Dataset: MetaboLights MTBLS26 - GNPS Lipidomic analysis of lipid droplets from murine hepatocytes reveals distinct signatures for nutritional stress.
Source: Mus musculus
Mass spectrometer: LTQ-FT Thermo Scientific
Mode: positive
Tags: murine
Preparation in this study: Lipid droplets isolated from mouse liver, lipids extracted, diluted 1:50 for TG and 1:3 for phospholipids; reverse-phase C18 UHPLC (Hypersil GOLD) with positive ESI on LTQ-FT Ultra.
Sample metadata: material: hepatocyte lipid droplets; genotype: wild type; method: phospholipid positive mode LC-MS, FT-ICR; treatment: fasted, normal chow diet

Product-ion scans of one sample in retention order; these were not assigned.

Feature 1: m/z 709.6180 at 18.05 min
548.4156 ... 999
412.2654 ... 876
464.3387 ... 730
411.2768 ... 606
576.4910 ... 541
436.3145 ... 384
463.2882 ... 371
692.3630 ... 333
547.4184 ... 276
435.2946 ... 234
438.2796 ... 225
466.3024 ... 220
437.2910 ... 148
575.4583 ... 109
664.3921 ... 106
264.3020 ... 94
520.4747 ... 75
263.2904 ... 62

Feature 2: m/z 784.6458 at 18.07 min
439.3241 ... 999
767.4673 ... 839
463.3392 ... 431
623.3231 ... 367
311.2751 ... 247
597.5170 ... 207
183.9896 ... 181
511.2587 ... 179
489.2913 ... 145
293.2019 ... 97
487.3436 ... 95
569.5286 ... 89
287.2321 ... 86
367.2840 ... 81
599.3062 ... 80
517.5038 ... 68
749.5543 ... 67
543.4304 ... 65

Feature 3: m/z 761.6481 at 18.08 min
744.4840 ... 999
183.9546 ... 492
600.4302 ... 391
464.3108 ... 246
463.3680 ... 148
599.5200 ... 97
184.9575 ... 80
726.4302 ... 67
466.3300 ... 39
465.3999 ... 31

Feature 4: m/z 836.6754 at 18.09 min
819.5046 ... 999
595.4065 ... 416
651.5413 ... 279
597.3965 ... 237
491.4543 ... 212
543.3356 ... 181
539.3932 ... 172
569.3785 ... 168
541.4283 ... 140
571.4579 ... 128
801.6073 ... 114
337.1934 ... 94
517.3367 ... 88
777.4125 ... 82
311.1439 ... 75
335.3199 ... 74
621.4397 ... 69
567.3008 ... 60

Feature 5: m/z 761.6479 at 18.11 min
744.5125 ... 999
183.9499 ... 589
600.4612 ... 357
464.2857 ... 254
463.3792 ... 151
185.0102 ... 83
599.4404 ... 83
726.4655 ... 71
743.7958 ... 45
466.3263 ... 40
574.4528 ... 35
465.4019 ... 35

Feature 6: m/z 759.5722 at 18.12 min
184.0733 ... 999
392.3869 ... 526
598.3179 ... 381
440.3259 ... 329
270.2610 ... 299
185.1884 ... 221
742.7366 ... 161
741.8151 ... 155
504.3742 ... 130
463.4255 ... 114
438.2970 ... 94
724.2012 ... 88
492.1357 ... 62
439.4121 ... 34

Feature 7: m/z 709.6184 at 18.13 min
548.5095 ... 999
412.3150 ... 745
464.3207 ... 651
576.3440 ... 612
411.2916 ... 583
436.2697 ... 391
463.3448 ... 346
438.3071 ... 281
692.3513 ... 241
435.2426 ... 233
547.4290 ... 198
437.2753 ... 177
575.3567 ... 89
466.2918 ... 85
263.0496 ... 73
410.2563 ... 68
465.3795 ... 64
440.3993 ... 44

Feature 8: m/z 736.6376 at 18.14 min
575.4661 ... 999
719.4811 ... 812
574.4713 ... 423
464.3367 ... 381
465.3247 ... 350
463.3361 ... 326
439.2927 ... 313
438.3643 ... 221
701.4673 ... 166
437.3201 ... 123
467.3928 ... 68
573.4174 ... 62
603.3625 ... 59
462.3254 ... 58
466.2994 ... 58
440.3427 ... 56
441.3927 ... 50
436.2934 ... 49

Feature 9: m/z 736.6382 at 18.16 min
575.4554 ... 999
719.4404 ... 775
465.3170 ... 501
574.4863 ... 480
464.3766 ... 428
463.4010 ... 366
439.2661 ... 335
438.3119 ... 205
701.4778 ... 181
437.3598 ... 132
573.3237 ... 124
441.4197 ... 73
184.0191 ... 54
466.3478 ... 54
467.4487 ... 46
603.5214 ... 42
440.3928 ... 40
549.4081 ... 31

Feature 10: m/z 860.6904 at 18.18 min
845.5289 ... 999
595.4191 ... 364
569.3759 ... 311
597.4240 ... 293
567.3776 ... 266
517.4670 ... 205
565.3788 ... 173
827.6160 ... 121
337.2261 ... 119
844.5513 ... 107
621.3729 ... 100
311.2540 ... 78
543.2881 ... 76
647.6284 ... 73
541.4315 ... 66
516.4301 ... 62
563.4435 ... 59
596.3659 ... 54

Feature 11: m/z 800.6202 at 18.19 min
183.9790 ... 999
463.3250 ... 712
445.4587 ... 532
489.4286 ... 517
545.4172 ... 404
727.5681 ... 318
185.0669 ... 286
471.4951 ... 266
576.1129 ... 264
449.4527 ... 232
519.4465 ... 217
315.0150 ... 208
302.9930 ... 204
783.8240 ... 199
543.7221 ... 173
559.6755 ... 144
765.7688 ... 133
601.7703 ... 132

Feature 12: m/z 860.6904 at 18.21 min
843.4847 ... 999
515.3585 ... 863
595.5096 ... 371
567.4227 ... 271
311.2493 ... 223
619.5096 ... 192
621.4767 ... 183
825.6411 ... 173
563.4160 ... 170
801.4180 ... 156
337.2179 ... 155
539.3622 ... 150
565.3588 ... 137
645.5141 ... 136
541.4231 ... 133
293.1441 ... 125
603.4128 ... 121
597.4446 ... 112
